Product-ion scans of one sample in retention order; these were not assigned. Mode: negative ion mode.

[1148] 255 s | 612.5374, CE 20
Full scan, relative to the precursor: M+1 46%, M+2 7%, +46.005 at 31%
ms2 <- data.frame(mz_values = c(612.5386, 209.1877, 492.4787, 475.4741, 474.4646, 493.4775, 601.7350, 210.1998, 119.0499, 492.4374, 610.0753, 477.4815, 281.2807, 493.0554),
  intensity_values = c(100, 6, 4, 3, 3, 2, 2, 2, 2, 1, 1, 1, 1, 1))

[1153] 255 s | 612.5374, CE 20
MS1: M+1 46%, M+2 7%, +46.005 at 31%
ms2 <- data.frame(mz_values = c(612.5367, 209.1896, 474.4669, 493.4737, 492.4700, 210.1921, 475.4695, 119.0522, 492.4996, 120.0543, 281.2906, 250.2177, 476.4509),
  intensity_values = c(100, 6, 5, 3, 3, 2, 1, 1, 1, 1, 1, 1, 1))

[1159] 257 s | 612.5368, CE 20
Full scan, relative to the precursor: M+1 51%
ms2 <- data.frame(mz_values = c(612.5360, 492.4783, 209.1935, 474.4783, 474.4534, 234.1868, 493.4645, 107.0455, 601.9099, 119.0462, 476.4676, 475.4948),
  intensity_values = c(100, 3, 3, 2, 2, 1, 1, 1, 1, 1, 1, 1))

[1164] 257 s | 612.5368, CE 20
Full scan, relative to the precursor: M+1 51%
ms2 <- data.frame(mz_values = c(612.5386, 494.4858, 209.1917, 492.4737, 474.4740, 210.1880, 119.0531, 475.4557, 475.4827, 492.5280, 474.5031, 181.1551, 222.1870, 281.2691),
  intensity_values = c(100, 6, 5, 5, 5, 4, 3, 2, 2, 2, 2, 2, 1, 1))

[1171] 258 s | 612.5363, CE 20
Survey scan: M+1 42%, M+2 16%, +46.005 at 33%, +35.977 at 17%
ms2 <- data.frame(mz_values = c(612.5349, 492.4926, 474.4737, 370.0455, 493.4754, 181.1594, 209.1919, 475.4678, 181.1491, 309.3087, 106.0430, 482.4956, 119.0507, 457.4334),
  intensity_values = c(100, 4, 3, 3, 3, 2, 2, 2, 2, 1, 1, 1, 1, 1))

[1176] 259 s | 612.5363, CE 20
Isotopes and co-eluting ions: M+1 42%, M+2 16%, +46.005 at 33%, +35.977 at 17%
ms2 <- data.frame(mz_values = c(612.5370, 474.4674, 492.4717, 493.4900, 481.1714, 493.4624, 181.1540, 182.1560, 106.0450, 309.3217, 373.3416, 119.0556, 524.4037, 475.4377),
  intensity_values = c(100, 6, 4, 4, 3, 3, 2, 2, 1, 1, 1, 1, 1, 1))

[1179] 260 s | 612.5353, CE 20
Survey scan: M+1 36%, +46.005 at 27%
ms2 <- data.frame(mz_values = c(612.5381, 181.1562, 492.4936, 474.4741, 492.5248, 475.4753, 493.4691, 492.4672, 136.0685, 119.0465, 182.1646),
  intensity_values = c(100, 7, 4, 3, 2, 2, 1, 1, 1, 1, 1))

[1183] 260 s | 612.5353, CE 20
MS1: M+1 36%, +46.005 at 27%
ms2 <- data.frame(mz_values = c(612.5367, 181.1584, 492.4832, 474.4761, 475.4538, 474.4495, 309.3098, 563.3339, 119.0484, 493.5027, 206.1660, 106.0430, 516.3812, 453.1785),
  intensity_values = c(100, 10, 9, 3, 2, 1, 1, 1, 1, 1, 1, 1, 1, 1))

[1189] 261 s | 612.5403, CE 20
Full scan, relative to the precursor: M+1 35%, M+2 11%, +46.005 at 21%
ms2 <- data.frame(mz_values = c(612.5343, 181.1592, 106.0360, 120.1450, 492.4727, 493.4815, 474.4939, 474.4571, 182.1615, 321.3099, 119.0521, 293.2954, 170.1425, 475.4079),
  intensity_values = c(100, 8, 8, 5, 3, 2, 2, 1, 1, 1, 1, 1, 1, 1))

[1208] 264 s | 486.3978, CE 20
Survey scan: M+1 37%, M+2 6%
ms2 <- data.frame(mz_values = c(442.4074, 486.3993, 349.3517, 136.0414, 443.4055, 444.4167, 441.4001, 136.0617, 350.3595, 347.3230, 367.3580, 137.0440, 349.2813),
  intensity_values = c(100, 60, 56, 54, 37, 19, 10, 7, 7, 5, 4, 4, 4))

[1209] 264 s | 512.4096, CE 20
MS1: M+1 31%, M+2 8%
ms2 <- data.frame(mz_values = c(468.4195, 469.4231, 136.0408, 375.3629, 237.2061, 376.3674, 181.1540, 456.4207, 470.4518),
  intensity_values = c(100, 73, 65, 49, 23, 18, 3, 3, 3))

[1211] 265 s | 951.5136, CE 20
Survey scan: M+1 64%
ms2 <- data.frame(mz_values = c(951.5164, 555.1889, 556.1967, 540.1707, 554.1860, 905.5189, 627.2108, 541.1737, 557.1887, 906.5048, 626.2003, 907.5207, 628.2145, 596.1905),
  intensity_values = c(100, 45, 22, 21, 13, 10, 10, 9, 7, 7, 7, 6, 5, 4))

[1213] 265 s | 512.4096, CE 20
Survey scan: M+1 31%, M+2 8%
ms2 <- data.frame(mz_values = c(512.4114, 468.4238, 136.0392, 375.3549, 469.4233, 376.3724, 470.4300, 244.1759, 468.9719),
  intensity_values = c(100, 69, 33, 29, 27, 9, 6, 3, 2))

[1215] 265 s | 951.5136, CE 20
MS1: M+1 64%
ms2 <- data.frame(mz_values = c(951.5163, 555.1894, 556.1926, 540.1667, 554.1826, 541.1711, 906.5228, 627.2108, 905.5015, 626.2023, 557.1910, 628.2116, 907.5170, 553.1808),
  intensity_values = c(100, 45, 22, 21, 17, 11, 10, 9, 9, 8, 6, 6, 5, 5))

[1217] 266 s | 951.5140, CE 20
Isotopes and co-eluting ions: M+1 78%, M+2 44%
ms2 <- data.frame(mz_values = c(951.5143, 555.1893, 556.1896, 540.1665, 554.1799, 905.5107, 626.2029, 541.1693, 627.2050, 557.1931, 906.5099, 628.2122, 907.5159, 542.1672),
  intensity_values = c(100, 45, 22, 21, 17, 11, 10, 10, 10, 9, 8, 7, 6, 5))

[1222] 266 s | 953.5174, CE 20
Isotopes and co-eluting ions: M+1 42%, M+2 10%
ms2 <- data.frame(mz_values = c(953.5177, 951.5185, 555.1874, 556.1909, 557.1891, 540.1663, 541.1688, 554.1824, 627.2106, 906.5121, 628.2136, 542.1692, 907.5150, 626.2064),
  intensity_values = c(100, 58, 48, 46, 23, 19, 19, 17, 15, 15, 14, 13, 9, 8))

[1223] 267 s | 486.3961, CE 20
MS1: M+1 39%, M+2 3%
ms2 <- data.frame(mz_values = c(442.4013, 136.0397, 349.3438, 443.4096, 350.3642, 347.3273, 136.1080, 440.3912, 444.4221),
  intensity_values = c(100, 68, 65, 30, 14, 6, 5, 5, 5))

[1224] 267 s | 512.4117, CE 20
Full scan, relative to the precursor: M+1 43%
ms2 <- data.frame(mz_values = c(512.4140, 468.4182, 469.4234, 376.3683, 375.3650, 136.0407, 272.2062, 224.1929, 135.0783, 469.7674, 237.2225, 342.0047, 238.2221, 377.3691),
  intensity_values = c(100, 90, 52, 33, 31, 30, 14, 12, 8, 8, 8, 6, 6, 3))

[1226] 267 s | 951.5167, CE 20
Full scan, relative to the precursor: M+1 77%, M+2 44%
ms2 <- data.frame(mz_values = c(951.5152, 555.1902, 540.1667, 556.1929, 554.1816, 905.5105, 557.1919, 626.2036, 627.2097, 541.1729, 906.5135, 628.2091, 907.5164, 542.1667),
  intensity_values = c(100, 43, 22, 20, 15, 10, 9, 9, 9, 9, 8, 6, 5, 4))

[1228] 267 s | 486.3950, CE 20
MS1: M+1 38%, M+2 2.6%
ms2 <- data.frame(mz_values = c(442.4145, 486.4002, 442.3899, 443.4006, 136.0403, 350.3543, 137.0461, 349.3476, 328.2686, 128.0466, 440.3741, 456.5120, 374.1725, 351.3598),
  intensity_values = c(100, 79, 67, 60, 50, 46, 28, 25, 9, 6, 6, 5, 5, 5))

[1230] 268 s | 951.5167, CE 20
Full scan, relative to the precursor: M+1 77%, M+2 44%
ms2 <- data.frame(mz_values = c(951.5142, 555.1893, 556.1907, 540.1669, 554.1818, 905.5099, 627.2108, 626.2041, 541.1699, 906.5151, 557.1879, 907.5123, 628.2134, 542.1690),
  intensity_values = c(100, 40, 18, 15, 12, 9, 9, 9, 8, 7, 6, 6, 6, 3))

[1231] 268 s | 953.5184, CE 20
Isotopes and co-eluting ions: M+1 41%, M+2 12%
ms2 <- data.frame(mz_values = c(953.5176, 951.5154, 555.1896, 556.1915, 557.1917, 541.1672, 540.1660, 554.1830, 906.5089, 627.2097, 628.2136, 907.5189, 542.1667, 626.1995),
  intensity_values = c(100, 50, 42, 36, 24, 18, 17, 14, 12, 12, 9, 9, 8, 7))

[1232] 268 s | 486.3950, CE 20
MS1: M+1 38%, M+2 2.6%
ms2 <- data.frame(mz_values = c(442.4114, 486.4005, 136.0378, 443.4051, 136.0509, 349.3514, 444.4217, 350.3495),
  intensity_values = c(100, 64, 35, 18, 11, 9, 9, 7))

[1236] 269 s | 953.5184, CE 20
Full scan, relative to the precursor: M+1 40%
ms2 <- data.frame(mz_values = c(953.5176, 951.5161, 555.1907, 556.1946, 557.1887, 541.1696, 540.1695, 627.2049, 554.1831, 906.5120, 542.1676, 628.2079, 907.5145, 558.1934),
  intensity_values = c(100, 58, 47, 43, 28, 20, 18, 17, 17, 14, 12, 11, 10, 7))

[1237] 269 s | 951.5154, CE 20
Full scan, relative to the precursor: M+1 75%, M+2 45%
ms2 <- data.frame(mz_values = c(951.5167, 555.1885, 540.1668, 556.1912, 554.1813, 905.5076, 541.1677, 627.2110, 626.2045, 906.5172, 557.1906, 628.2103, 907.5184, 542.1703),
  intensity_values = c(100, 38, 17, 16, 13, 11, 9, 8, 7, 6, 6, 5, 5, 4))

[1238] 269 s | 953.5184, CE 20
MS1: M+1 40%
ms2 <- data.frame(mz_values = c(953.5205, 951.5164, 555.1888, 556.1934, 557.1949, 540.1686, 554.1854, 541.1707, 627.2145, 628.2145, 907.5195, 906.5132, 542.1737, 629.2205),
  intensity_values = c(100, 48, 46, 38, 24, 17, 15, 15, 13, 11, 11, 11, 11, 8))

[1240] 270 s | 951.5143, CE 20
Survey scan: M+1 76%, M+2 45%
ms2 <- data.frame(mz_values = c(951.5137, 555.1892, 556.1916, 540.1639, 554.1792, 905.5029, 627.2055, 906.5086, 626.2070, 541.1705, 628.2124, 557.1915, 907.5228, 553.1765),
  intensity_values = c(100, 31, 16, 13, 11, 9, 8, 7, 6, 6, 5, 5, 5, 3))

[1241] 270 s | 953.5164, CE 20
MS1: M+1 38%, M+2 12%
ms2 <- data.frame(mz_values = c(953.5163, 951.5103, 555.1883, 556.1925, 557.1918, 541.1729, 540.1672, 627.2081, 907.5120, 554.1827, 906.5098, 628.2079, 542.1657, 626.2036),
  intensity_values = c(100, 52, 49, 38, 25, 19, 19, 13, 12, 12, 12, 11, 9, 7))

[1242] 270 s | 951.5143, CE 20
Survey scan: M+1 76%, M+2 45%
ms2 <- data.frame(mz_values = c(951.5160, 555.1911, 556.1923, 540.1658, 554.1825, 626.2033, 905.5144, 627.2119, 541.1718, 906.5150, 557.1929, 907.5164, 542.1659, 628.2131),
  intensity_values = c(100, 40, 19, 16, 14, 10, 9, 8, 8, 8, 7, 5, 5, 5))

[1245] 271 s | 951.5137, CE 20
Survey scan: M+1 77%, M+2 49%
ms2 <- data.frame(mz_values = c(951.5139, 555.1912, 556.1888, 540.1674, 554.1813, 905.5132, 627.2053, 626.2034, 541.1698, 557.1897, 906.5213, 628.2173, 907.5178, 553.1838),
  intensity_values = c(100, 40, 20, 18, 12, 10, 10, 10, 10, 7, 6, 6, 6, 5))

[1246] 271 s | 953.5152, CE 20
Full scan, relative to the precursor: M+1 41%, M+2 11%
ms2 <- data.frame(mz_values = c(953.5172, 951.5178, 555.1901, 556.1927, 541.1729, 557.1945, 540.1683, 906.5169, 554.1747, 542.1677, 628.2182, 627.2148, 907.5037, 626.2079),
  intensity_values = c(100, 53, 41, 37, 22, 22, 15, 15, 14, 12, 11, 10, 10, 7))

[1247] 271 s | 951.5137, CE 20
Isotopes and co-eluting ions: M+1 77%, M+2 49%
ms2 <- data.frame(mz_values = c(951.5173, 555.1932, 540.1655, 556.1926, 554.1827, 905.5054, 906.5203, 626.2060, 541.1697, 627.2100, 628.2174, 907.5120, 557.1948, 553.1816),
  intensity_values = c(100, 37, 17, 14, 11, 9, 8, 7, 7, 7, 7, 6, 5, 4))

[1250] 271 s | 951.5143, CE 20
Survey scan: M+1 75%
ms2 <- data.frame(mz_values = c(951.5123, 555.1881, 556.1938, 540.1644, 554.1832, 541.1697, 626.2003, 905.5099, 627.2059, 557.1883, 906.5133, 628.2031, 482.1599, 542.1705),
  intensity_values = c(100, 41, 23, 18, 13, 13, 12, 12, 10, 9, 9, 8, 5, 5))

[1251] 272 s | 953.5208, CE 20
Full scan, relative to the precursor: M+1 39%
ms2 <- data.frame(mz_values = c(953.5206, 951.5144, 556.1919, 555.1876, 540.1642, 557.1820, 541.1724, 627.2010, 542.1758, 554.1784, 907.5155, 629.2130, 906.5176, 553.1840),
  intensity_values = c(100, 56, 41, 41, 31, 25, 22, 17, 15, 14, 13, 8, 8, 7))

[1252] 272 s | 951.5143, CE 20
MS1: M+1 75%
ms2 <- data.frame(mz_values = c(951.5169, 555.1925, 554.1884, 540.1671, 556.1923, 906.5154, 905.5080, 627.2086, 541.1635, 626.1990, 905.5575, 557.1815, 628.2208, 907.5198),
  intensity_values = c(100, 40, 19, 19, 17, 8, 8, 8, 7, 7, 6, 4, 3, 2))

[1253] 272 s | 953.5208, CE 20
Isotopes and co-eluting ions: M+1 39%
ms2 <- data.frame(mz_values = c(953.5195, 951.5188, 556.1896, 557.1919, 555.1974, 906.5068, 541.1737, 554.1868, 542.1689, 907.5111, 628.2171, 908.5291, 555.1694, 540.1630),
  intensity_values = c(100, 62, 45, 32, 29, 26, 25, 18, 18, 16, 12, 12, 11, 11))

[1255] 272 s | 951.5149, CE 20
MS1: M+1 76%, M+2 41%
ms2 <- data.frame(mz_values = c(951.5173, 555.1904, 540.1630, 554.1877, 626.2075, 556.1895, 627.2112, 905.5057, 542.1685, 906.4989, 628.2044, 541.1618, 907.5172, 557.1845),
  intensity_values = c(100, 36, 20, 15, 14, 13, 13, 12, 5, 5, 5, 5, 4, 4))

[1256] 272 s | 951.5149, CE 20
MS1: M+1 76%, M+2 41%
ms2 <- data.frame(mz_values = c(951.5114, 555.1906, 556.1920, 626.1962, 628.2064, 905.5101, 540.1663, 554.1791, 627.2006, 541.1530, 553.2048, 907.5104, 906.5143, 542.1794),
  intensity_values = c(100, 37, 14, 12, 11, 11, 10, 10, 7, 5, 4, 4, 3, 3))

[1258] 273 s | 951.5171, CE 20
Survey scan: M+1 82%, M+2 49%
ms2 <- data.frame(mz_values = c(951.5181, 555.1877, 540.1664, 541.1675, 905.5006, 554.1878, 626.2042, 557.1895, 556.1843, 627.2480, 627.2112, 906.5084, 628.2126, 907.5331),
  intensity_values = c(100, 63, 25, 20, 20, 20, 17, 14, 13, 12, 11, 9, 9, 9))

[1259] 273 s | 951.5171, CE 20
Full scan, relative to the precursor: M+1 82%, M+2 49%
ms2 <- data.frame(mz_values = c(951.5122, 555.1918, 556.1971, 626.2115, 540.1614, 541.1779, 627.2174, 905.5146, 557.1919, 907.5068, 554.1954, 553.1707, 906.5153, 628.1797),
  intensity_values = c(100, 34, 25, 20, 19, 14, 12, 12, 11, 11, 10, 8, 7, 6))

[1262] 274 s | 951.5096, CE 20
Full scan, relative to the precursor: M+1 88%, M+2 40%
ms2 <- data.frame(mz_values = c(951.5136, 555.1941, 554.1802, 556.1905, 540.1616, 557.1933, 627.2245, 541.1699, 626.2040, 628.2289, 905.5265, 906.5392, 540.1945, 609.1965),
  intensity_values = c(100, 58, 27, 25, 19, 16, 15, 12, 12, 11, 10, 7, 6, 5))

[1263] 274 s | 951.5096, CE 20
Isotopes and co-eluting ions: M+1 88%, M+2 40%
ms2 <- data.frame(mz_values = c(951.5198, 555.1897, 906.5227, 556.1831, 540.1577, 552.1920, 626.2051, 557.1935, 628.2134, 627.2299, 541.1729, 596.2170, 907.5013, 626.2523),
  intensity_values = c(100, 43, 16, 15, 14, 7, 6, 5, 5, 5, 5, 4, 4, 4))

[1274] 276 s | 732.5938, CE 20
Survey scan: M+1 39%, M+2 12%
ms2 <- data.frame(mz_values = c(732.5877, 110.9843, 363.0379, 111.9881),
  intensity_values = c(100, 36, 2, 2))

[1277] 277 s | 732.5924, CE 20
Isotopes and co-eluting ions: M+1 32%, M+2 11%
ms2 <- data.frame(mz_values = c(732.5907, 110.9844, 473.4445, 410.2722, 269.2590, 306.2288, 714.6967),
  intensity_values = c(100, 22, 4, 2, 1, 1, 1))

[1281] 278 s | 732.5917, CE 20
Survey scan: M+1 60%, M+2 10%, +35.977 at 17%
ms2 <- data.frame(mz_values = c(732.5818, 110.9851, 166.0231, 282.2543, 279.2217, 281.2506, 653.4387, 218.7487),
  intensity_values = c(100, 17, 2, 2, 1, 1, 1, 1))

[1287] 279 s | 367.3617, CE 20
ms2 <- data.frame(mz_values = c(367.3587, 229.2532, 158.9769, 160.9484),
  intensity_values = c(100, 6, 6, 2))

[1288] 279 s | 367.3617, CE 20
ms2 <- data.frame(mz_values = c(367.3618, 117.9803, 104.0249, 146.0134),
  intensity_values = c(100, 8, 7, 6))

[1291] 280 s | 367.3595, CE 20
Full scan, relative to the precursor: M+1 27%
ms2 <- data.frame(mz_values = c(367.3642, 222.7889, 353.4367, 195.8055),
  intensity_values = c(100, 8, 6, 3))

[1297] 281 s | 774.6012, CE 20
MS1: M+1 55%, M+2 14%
ms2 <- data.frame(mz_values = c(774.6008, 110.9857, 542.8904),
  intensity_values = c(100, 71, 2))

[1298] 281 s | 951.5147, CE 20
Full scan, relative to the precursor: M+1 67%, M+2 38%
ms2 <- data.frame(mz_values = c(951.5151, 555.1898, 540.1710, 554.1857, 626.1992, 905.5181, 556.1807, 629.2107, 627.2050, 557.1896, 552.1907, 541.1683, 907.5241, 908.5569),
  intensity_values = c(100, 42, 20, 13, 9, 9, 8, 8, 7, 7, 5, 5, 5, 3))

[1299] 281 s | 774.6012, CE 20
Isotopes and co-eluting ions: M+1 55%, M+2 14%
ms2 <- data.frame(mz_values = c(774.6071, 110.9851, 383.3697, 112.9914, 111.0839, 743.6023, 490.8506, 111.9892, 390.2679, 652.4159),
  intensity_values = c(100, 29, 2, 2, 1, 1, 1, 1, 1, 1))

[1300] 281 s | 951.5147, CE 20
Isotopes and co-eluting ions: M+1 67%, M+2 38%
ms2 <- data.frame(mz_values = c(951.5138, 555.1913, 540.1710, 556.1945, 554.1779, 905.5110, 627.2154, 906.5074, 626.2022, 541.1661, 628.2065, 553.1760, 557.1953, 567.1990),
  intensity_values = c(100, 53, 31, 22, 18, 13, 9, 9, 9, 9, 5, 4, 4, 4))

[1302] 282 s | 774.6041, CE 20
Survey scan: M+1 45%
ms2 <- data.frame(mz_values = c(774.6036, 110.9849),
  intensity_values = c(100, 47))

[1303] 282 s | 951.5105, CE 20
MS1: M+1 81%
ms2 <- data.frame(mz_values = c(951.5150, 555.1904, 540.1688, 556.1934, 557.2000, 541.1621, 554.1825, 905.5091, 626.2035, 627.2161, 906.5201, 907.4952, 628.2087, 551.2020),
  intensity_values = c(100, 40, 19, 16, 11, 10, 10, 9, 8, 8, 8, 6, 5, 3))

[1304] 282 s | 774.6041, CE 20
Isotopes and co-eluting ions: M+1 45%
ms2 <- data.frame(mz_values = c(774.6082, 110.9847),
  intensity_values = c(100, 58))

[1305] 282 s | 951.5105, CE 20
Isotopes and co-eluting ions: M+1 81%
ms2 <- data.frame(mz_values = c(951.5158, 555.1888, 556.1917, 540.1678, 541.1605, 554.1863, 906.5087, 626.1984, 557.1956, 627.2039, 905.5077, 628.2245, 542.1750, 907.5215),
  intensity_values = c(100, 40, 26, 20, 13, 10, 10, 9, 8, 8, 7, 5, 4, 4))

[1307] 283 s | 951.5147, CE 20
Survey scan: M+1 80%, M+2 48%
ms2 <- data.frame(mz_values = c(951.5110, 555.1912, 556.1902, 540.1643, 554.1819, 905.5074, 627.2046, 541.1673, 557.1949, 626.2090, 906.5088, 542.1664, 628.2125, 907.5312),
  intensity_values = c(100, 52, 27, 20, 15, 11, 10, 10, 8, 8, 6, 5, 5, 4))

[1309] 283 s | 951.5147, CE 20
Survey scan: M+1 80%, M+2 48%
ms2 <- data.frame(mz_values = c(951.5165, 555.1940, 540.1699, 556.1928, 554.1815, 541.1728, 905.5071, 627.2132, 626.2017, 557.1932, 553.1713, 628.2087, 906.5118, 496.1438),
  intensity_values = c(100, 51, 18, 18, 15, 10, 8, 7, 7, 7, 6, 5, 4, 4))

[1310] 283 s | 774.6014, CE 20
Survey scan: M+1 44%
ms2 <- data.frame(mz_values = c(774.6014, 110.9850, 111.1055),
  intensity_values = c(100, 48, 4))

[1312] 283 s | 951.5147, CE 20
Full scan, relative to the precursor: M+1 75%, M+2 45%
ms2 <- data.frame(mz_values = c(951.5140, 555.1911, 540.1679, 556.1903, 554.1810, 627.2080, 541.1711, 557.1937, 905.5121, 628.2076, 906.5148, 626.2071, 907.5247, 553.1702),
  intensity_values = c(100, 52, 27, 20, 11, 10, 10, 9, 6, 6, 5, 5, 4, 4))

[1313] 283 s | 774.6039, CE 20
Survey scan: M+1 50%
ms2 <- data.frame(mz_values = c(774.6035, 110.9853),
  intensity_values = c(100, 50))

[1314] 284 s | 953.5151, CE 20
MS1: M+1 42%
ms2 <- data.frame(mz_values = c(953.5188, 556.1888, 555.1917, 951.5187, 557.1949, 541.1719, 540.1675, 906.5075, 628.2192, 554.1875, 907.5171, 627.2183, 541.2143, 558.1879),
  intensity_values = c(100, 54, 43, 40, 30, 22, 16, 16, 14, 12, 11, 11, 9, 7))

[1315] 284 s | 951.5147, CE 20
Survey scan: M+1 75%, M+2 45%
ms2 <- data.frame(mz_values = c(951.5158, 555.1910, 540.1673, 556.1924, 554.1845, 905.5139, 626.2018, 541.1677, 627.2092, 906.5178, 557.1942, 628.2108, 553.1703, 551.1697),
  intensity_values = c(100, 41, 21, 19, 13, 13, 11, 10, 9, 8, 8, 8, 5, 5))

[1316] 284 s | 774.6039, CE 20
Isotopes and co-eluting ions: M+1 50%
ms2 <- data.frame(mz_values = c(774.6049, 110.9844),
  intensity_values = c(100, 42))

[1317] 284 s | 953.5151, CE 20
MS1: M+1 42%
ms2 <- data.frame(mz_values = c(953.5153, 951.5120, 556.1901, 555.1838, 540.1683, 557.1955, 541.1735, 554.1821, 627.2115, 906.5151, 542.1707, 628.2133, 908.5263, 907.5203),
  intensity_values = c(100, 48, 48, 48, 25, 24, 23, 18, 15, 12, 12, 11, 7, 7))

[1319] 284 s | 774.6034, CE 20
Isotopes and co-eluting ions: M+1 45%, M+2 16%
ms2 <- data.frame(mz_values = c(774.6028, 110.9835),
  intensity_values = c(100, 67))

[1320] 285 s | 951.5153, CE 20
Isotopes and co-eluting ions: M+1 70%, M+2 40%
ms2 <- data.frame(mz_values = c(951.5143, 555.1884, 540.1680, 556.1885, 554.1785, 541.1760, 905.5104, 626.2116, 557.1909, 907.5195, 627.2110, 628.2094, 553.1841, 906.5287),
  intensity_values = c(100, 48, 21, 19, 17, 14, 12, 12, 11, 7, 7, 5, 5, 5))

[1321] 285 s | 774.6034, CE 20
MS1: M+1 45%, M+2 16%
ms2 <- data.frame(mz_values = c(774.6049, 110.9854),
  intensity_values = c(100, 55))

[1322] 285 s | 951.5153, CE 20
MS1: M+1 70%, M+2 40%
ms2 <- data.frame(mz_values = c(951.5151, 555.1860, 540.1697, 556.1922, 554.1838, 570.1978, 541.1741, 906.5093, 557.2020, 905.5102, 626.2076, 627.2117, 907.5103, 542.1686),
  intensity_values = c(100, 51, 24, 19, 12, 11, 10, 10, 9, 7, 6, 6, 5, 3))

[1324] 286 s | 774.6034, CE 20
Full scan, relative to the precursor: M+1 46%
ms2 <- data.frame(mz_values = c(774.6015, 110.9855, 111.0987),
  intensity_values = c(100, 56, 4))

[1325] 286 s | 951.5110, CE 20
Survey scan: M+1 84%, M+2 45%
ms2 <- data.frame(mz_values = c(951.5140, 555.1911, 556.1953, 554.1783, 557.1970, 541.1714, 627.2147, 905.5092, 540.1745, 626.2055, 542.1714, 906.5184, 907.5022, 582.1944),
  intensity_values = c(100, 46, 26, 15, 11, 10, 9, 9, 9, 9, 8, 8, 4, 3))

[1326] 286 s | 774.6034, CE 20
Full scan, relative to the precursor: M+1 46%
ms2 <- data.frame(mz_values = c(774.6047, 110.9867),
  intensity_values = c(100, 58))

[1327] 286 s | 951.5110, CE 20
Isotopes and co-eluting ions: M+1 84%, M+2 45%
ms2 <- data.frame(mz_values = c(951.5114, 555.1897, 554.1830, 556.1880, 936.0242, 540.1683, 905.5048, 626.2294, 541.1741, 628.2109, 907.4975, 906.5228, 627.2275, 626.1841),
  intensity_values = c(100, 43, 18, 13, 13, 12, 9, 7, 6, 6, 6, 5, 4, 4))

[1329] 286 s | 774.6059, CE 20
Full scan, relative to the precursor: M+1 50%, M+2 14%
ms2 <- data.frame(mz_values = c(774.6027, 110.9847, 111.0286, 111.1041),
  intensity_values = c(100, 63, 4, 2))

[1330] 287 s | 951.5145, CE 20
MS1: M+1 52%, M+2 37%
ms2 <- data.frame(mz_values = c(951.5182, 555.1858, 906.5447, 905.5194, 557.1971, 540.1667, 863.5283, 556.1754, 554.1874, 556.2081, 541.1713, 626.2045, 627.2119, 628.1910),
  intensity_values = c(100, 46, 29, 19, 18, 14, 10, 10, 10, 9, 7, 6, 6, 4))

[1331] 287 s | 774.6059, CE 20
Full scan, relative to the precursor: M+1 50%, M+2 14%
ms2 <- data.frame(mz_values = c(774.6045, 110.9856, 111.0996),
  intensity_values = c(100, 39, 1))

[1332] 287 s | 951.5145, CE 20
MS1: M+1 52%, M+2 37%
ms2 <- data.frame(mz_values = c(555.1945, 540.1679, 905.5190, 554.1640, 557.2021, 556.1842, 541.1609, 335.1991, 538.0654, 555.3923, 656.1833, 907.4919, 627.1865, 553.1782),
  intensity_values = c(100, 62, 58, 53, 32, 27, 14, 14, 14, 13, 12, 11, 10, 9))

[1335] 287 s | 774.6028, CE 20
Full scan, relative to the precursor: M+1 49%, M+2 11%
ms2 <- data.frame(mz_values = c(774.6067, 110.9852, 111.0734, 759.6489, 763.4619),
  intensity_values = c(100, 48, 5, 2, 2))

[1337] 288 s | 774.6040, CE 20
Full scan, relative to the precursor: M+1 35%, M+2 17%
ms2 <- data.frame(mz_values = c(774.5960, 110.9877, 110.9762, 505.4363),
  intensity_values = c(100, 45, 23, 3))

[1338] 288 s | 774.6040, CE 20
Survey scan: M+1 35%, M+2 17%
ms2 <- data.frame(mz_values = c(774.6014, 110.9846, 487.1541),
  intensity_values = c(100, 39, 1))

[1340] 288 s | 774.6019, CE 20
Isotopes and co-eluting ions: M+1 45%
ms2 <- data.frame(mz_values = c(774.6019, 110.9867, 425.1269, 527.1443, 195.0816, 538.2109, 669.3904),
  intensity_values = c(100, 45, 2, 2, 2, 2, 1))

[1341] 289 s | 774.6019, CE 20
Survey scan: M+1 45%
ms2 <- data.frame(mz_values = c(774.6008, 110.9848, 405.1043, 383.3448, 499.0265, 768.5466),
  intensity_values = c(100, 41, 2, 2, 1, 1))

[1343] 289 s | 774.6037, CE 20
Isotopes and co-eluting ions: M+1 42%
ms2 <- data.frame(mz_values = c(774.6058, 110.9849, 756.5941, 183.0177, 111.0653, 761.8289, 279.2351, 684.3516),
  intensity_values = c(100, 49, 7, 5, 5, 3, 3, 2))

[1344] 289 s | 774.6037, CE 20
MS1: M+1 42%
ms2 <- data.frame(mz_values = c(774.6047, 110.9854, 403.0244, 160.8369, 430.0145),
  intensity_values = c(100, 71, 3, 2, 2))

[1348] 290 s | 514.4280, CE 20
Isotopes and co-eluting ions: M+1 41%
ms2 <- data.frame(mz_values = c(514.4290, 470.4341, 377.3819, 136.0410, 471.4353, 507.3467, 471.5464, 109.0612, 137.0440, 168.8773, 472.4764, 357.3603, 279.2278),
  intensity_values = c(100, 67, 34, 32, 24, 15, 9, 5, 4, 4, 3, 3, 2))

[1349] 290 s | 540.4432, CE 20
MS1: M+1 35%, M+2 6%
ms2 <- data.frame(mz_values = c(540.4446, 496.4550, 403.3898, 136.0395, 497.4536, 404.4012, 202.1211, 498.4530, 337.3477, 137.0428),
  intensity_values = c(100, 95, 39, 33, 21, 9, 5, 4, 4, 4))

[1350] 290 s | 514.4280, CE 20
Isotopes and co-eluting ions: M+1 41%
ms2 <- data.frame(mz_values = c(514.4310, 470.4391, 377.3794, 471.4439, 136.0410, 378.3848, 471.4870, 137.0446, 395.3919, 322.6944, 378.4158, 395.3411),
  intensity_values = c(100, 77, 63, 38, 32, 21, 7, 7, 5, 4, 3, 2))

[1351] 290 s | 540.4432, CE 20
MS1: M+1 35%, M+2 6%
ms2 <- data.frame(mz_values = c(496.4545, 540.4435, 136.0381, 497.4571, 403.3927, 137.0383, 136.0564, 404.3967, 403.3349, 295.2992),
  intensity_values = c(100, 99, 57, 53, 46, 9, 8, 6, 4, 3))

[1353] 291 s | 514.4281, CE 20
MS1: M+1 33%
ms2 <- data.frame(mz_values = c(470.4379, 514.4251, 471.4420, 136.0391, 377.3785, 378.3644, 472.4262),
  intensity_values = c(100, 62, 35, 30, 23, 17, 3))

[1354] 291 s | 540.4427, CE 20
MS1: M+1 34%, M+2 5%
ms2 <- data.frame(mz_values = c(540.4415, 496.4575, 136.0420, 497.4553, 403.3929, 404.4011, 248.2171),
  intensity_values = c(100, 95, 33, 23, 20, 9, 3))

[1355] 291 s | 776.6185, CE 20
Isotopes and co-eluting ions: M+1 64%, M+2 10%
ms2 <- data.frame(mz_values = c(776.6174, 110.9845, 489.0916),
  intensity_values = c(100, 43, 2))

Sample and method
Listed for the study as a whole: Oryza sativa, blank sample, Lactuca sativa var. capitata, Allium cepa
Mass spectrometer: Waters Xevo G2 Q-Tof
Run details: organism: Allium fistulosum; tissue: leaf, stem
Study: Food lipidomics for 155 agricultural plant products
